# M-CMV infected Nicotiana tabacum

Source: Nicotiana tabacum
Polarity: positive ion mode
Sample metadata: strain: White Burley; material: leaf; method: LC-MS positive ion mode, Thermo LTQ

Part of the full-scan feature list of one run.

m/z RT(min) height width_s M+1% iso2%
346.0 1.00 5.0e4 2 20 -
174.1 1.00 4.6e4 4 - -
117.1 1.00 2.3e4 11 - -
217.1 1.01 6.7e4 2 - -
291.2 1.01 2.1e4 2 - -
219.2 1.02 5.1e4 3 - -
86.1 1.02 2.7e4 2 - -
91.0 1.02 9.0e4 17 - -
261.2 1.03 5.8e4 2 19 -
189.1 1.04 6.2e4 2 - -
182.0 1.05 4.8e4 9 - -
192.1 1.05 3.4e4 4 - -
196.0 1.05 2.7e4 7 - -
194.2 1.05 2.0e4 3 - -
238.2 1.06 3.7e4 3 - -
338.4 1.08 6.2e4 3 - -
270.2 1.08 4.4e4 3 31 -
447.9 1.08 3.8e4 2 - -
317.6 1.09 5.2e4 4 - -
222.0 1.09 3.8e4 3 - -
243.0 1.09 3.7e4 2 - -
296.9 1.09 4.5e4 2 - -
515.3 1.10 1.1e5 2 26 -
130.1 1.10 7.5e4 2 - -
427.2 1.10 3.4e4 3 - -
263.1 1.11 9.7e4 2 18 -
321.8 1.11 3.1e4 2 - -
414.4 1.11 3.9e4 2 - -
225.9 1.12 1.0e5 2 10 21
430.7 1.12 5.9e4 2 - -
661.7 1.12 4.2e4 2 - -
608.0 1.12 4.1e4 2 - -
510.0 1.12 3.3e4 2 42 17
107.0 1.12 3.3e4 2 - -
403.0 1.12 3.2e4 2 41 -
175.1 1.12 3.0e4 3 - -
142.1 1.12 2.2e4 2 - -
124.1 1.13 1.2e5 2 - -
301.9 1.13 4.9e4 2 - -
431.0 1.13 3.8e4 4 - -
261.1 1.14 3.2e4 2 - -
253.9 1.14 3.1e4 3 - -
491.1 1.14 2.6e4 2 30 -
356.0 1.15 1.1e5 1 16 10
119.0 1.15 7.5e4 2 - -
240.2 1.15 7.4e4 2 - -
215.2 1.15 5.9e4 1 23 -
218.2 1.15 5.2e4 2 - -
286.1 1.15 4.7e4 2 - -
624.1 1.15 2.4e4 2 24 -
120.0 1.15 2.2e4 3 - -
114.1 1.16 9.4e4 2 - -
515.4 1.16 8.8e4 1 30 -
229.2 1.16 4.8e4 2 - -
341.2 1.16 4.3e4 1 - -
190.1 1.16 4.2e4 2 - -
314.2 1.16 3.3e4 3 - -
344.2 1.16 2.9e4 2 - -
235.9 1.16 8.4e4 6 - -
106.0 1.16 6.9e4 2 - -
638.3 1.16 2.4e4 2 - -
589.0 1.16 2.1e4 2 44 -
123.1 1.17 7.6e4 2 - -
195.1 1.17 6.7e4 2 - -
451.1 1.17 3.4e4 2 - -
322.4 1.17 2.9e4 2 - -
235.6 1.18 1.1e5 1 - -
80.2 1.19 2.5e4 8 - -
360.3 1.19 2.3e4 2 - -
440.3 1.20 3.6e4 5 - -
237.0 1.20 3.3e4 6 - -
646.4 1.20 2.9e4 6 - -
838.0 1.20 2.7e4 4 - -
630.7 1.20 2.4e4 7 - -
238.8 1.21 9.5e4 3 18 -
354.3 1.21 7.2e4 4 - -
402.8 1.21 6.9e4 6 - -
400.5 1.21 6.0e4 2 - -
515.4 1.21 5.0e4 2 - -
225.9 1.21 3.1e4 2 - -
629.4 1.21 2.8e4 6 - -
441.0 1.22 6.5e4 6 22 13
88.0 1.22 3.6e4 9 - -
324.2 1.22 1.1e5 2 - -
436.1 1.22 2.4e4 6 - -
360.9 1.23 1.2e5 4 29 -
110.8 1.23 6.8e4 8 12 -
363.1 1.23 4.2e4 2 - -
110.5 1.24 6.4e4 4 - -
399.8 1.24 2.8e4 5 - -
522.2 1.25 3.4e4 3 22 -
110.1 1.25 2.5e4 3 - -
499.8 1.25 2.2e4 4 - -
172.2 1.26 9.0e4 3 - -
449.9 1.26 7.5e4 2 21 -
400.2 1.26 4.6e4 4 - -
170.1 1.26 4.2e4 4 - -
352.2 1.26 2.1e4 2 - -
406.9 1.27 7.4e4 7 15 -
258.3 1.27 5.9e4 2 - -
194.0 1.27 5.3e4 7 - -
403.8 1.27 2.7e4 7 - -
215.1 1.27 6.8e4 8 - -
316.1 1.27 4.2e4 3 - -
632.7 1.27 2.3e4 3 21 -
218.2 1.29 4.0e4 2 - -
214.3 1.29 2.5e4 4 - -
91.0 1.30 9.2e4 16 - -
159.1 1.30 4.3e4 20 - -
227.1 1.30 3.8e4 2 - -
200.1 1.30 2.8e4 3 - -
173.1 1.30 2.1e4 5 - -
341.2 1.31 3.6e4 2 - -
245.1 1.31 3.0e4 3 - -
357.2 1.31 9.7e4 2 - -
256.2 1.31 8.1e4 2 13 -
206.1 1.31 7.1e4 2 - -
307.7 1.31 6.7e4 1 30 -
107.0 1.31 3.8e4 3 - -
307.0 1.31 2.3e4 2 - -
338.8 1.32 1.0e5 2 22 -
266.9 1.32 6.5e4 2 - -
288.1 1.32 3.0e4 2 - -
338.0 1.32 2.9e4 3 - -
289.2 1.32 2.9e4 2 - -
233.3 1.32 2.5e4 2 - -
320.2 1.32 2.4e4 3 - -
233.9 1.33 1.1e5 2 - -
322.1 1.33 8.3e4 2 - -
439.1 1.33 5.7e4 2 - -
323.3 1.33 4.4e4 4 - -
152.1 1.33 2.9e4 6 - -
611.2 1.33 2.1e4 2 45 -
221.2 1.33 1.1e5 2 - -
342.0 1.34 2.9e4 2 - -
274.1 1.35 3.7e4 2 - -
241.2 1.35 3.3e4 13 - -
379.0 1.35 2.8e4 2 - -
315.0 1.35 2.4e4 2 - -
249.2 1.36 1.0e5 2 20 -
416.0 1.36 6.3e4 2 30 -
208.1 1.36 2.3e4 2 - -
366.4 1.36 1.2e5 2 - -
319.1 1.36 9.4e4 1 22 -
370.3 1.36 6.3e4 2 - -
82.9 1.36 5.8e4 3 - -
121.0 1.36 4.2e4 1 - -
362.3 1.36 3.9e4 1 - -
318.3 1.36 2.2e4 2 - -
373.9 1.37 7.9e4 2 29 -
82.3 1.37 2.1e4 2 - -
425.2 1.38 7.8e4 2 - -
426.9 1.38 7.6e4 1 - -
430.9 1.38 2.9e4 2 - -
357.2 1.38 2.7e4 1 - -
100.1 1.38 2.6e4 2 - -
307.2 1.38 8.9e4 2 - -
613.3 1.38 8.5e4 2 30 14
749.9 1.38 6.5e4 2 - -
551.0 1.38 6.4e4 2 43 8
430.1 1.38 4.9e4 4 - -
668.7 1.38 3.9e4 1 - -
491.0 1.38 3.8e4 2 - -
189.1 1.38 2.5e4 5 - -
748.4 1.38 2.4e4 2 - -
871.7 1.38 2.4e4 3 - -
542.2 1.38 2.1e4 2 - -
488.2 1.39 1.2e5 2 - -
453.7 1.39 8.2e4 2 19 -
267.2 1.39 4.3e4 2 - -
177.2 1.39 4.0e4 2 - -
105.2 1.39 3.8e4 8 - -
308.0 1.39 3.4e4 2 - -
142.1 1.39 3.3e4 2 - -
375.6 1.39 2.6e4 3 - -
511.1 1.39 2.5e4 2 26 -
436.8 1.39 2.4e4 2 34 -
214.2 1.40 6.2e4 3 - -
248.1 1.40 3.0e4 3 - -
174.1 1.40 2.5e4 4 - -
193.0 1.40 8.2e4 2 - -
156.1 1.40 2.8e4 2 - -
295.6 1.40 2.2e4 3 - -
216.2 1.40 2.1e4 5 - -
198.1 1.41 8.8e4 9 - -
95.6 1.41 8.6e4 2 - -
330.2 1.41 6.0e4 2 22 -
441.1 1.41 4.4e4 2 20 -
115.1 1.41 2.5e4 6 - -
255.4 1.41 2.3e4 3 - -
325.1 1.41 2.2e4 4 - -
151.1 1.42 4.4e4 5 - -
141.1 1.42 2.9e4 2 - -
197.1 1.42 2.7e4 7 - -
264.0 1.42 2.3e4 2 - -
119.0 1.42 7.4e4 3 - -
116.0 1.42 4.4e4 9 - -
500.0 1.42 3.3e4 2 8 -
224.1 1.43 2.8e4 3 - -
175.1 1.43 2.4e4 4 - -
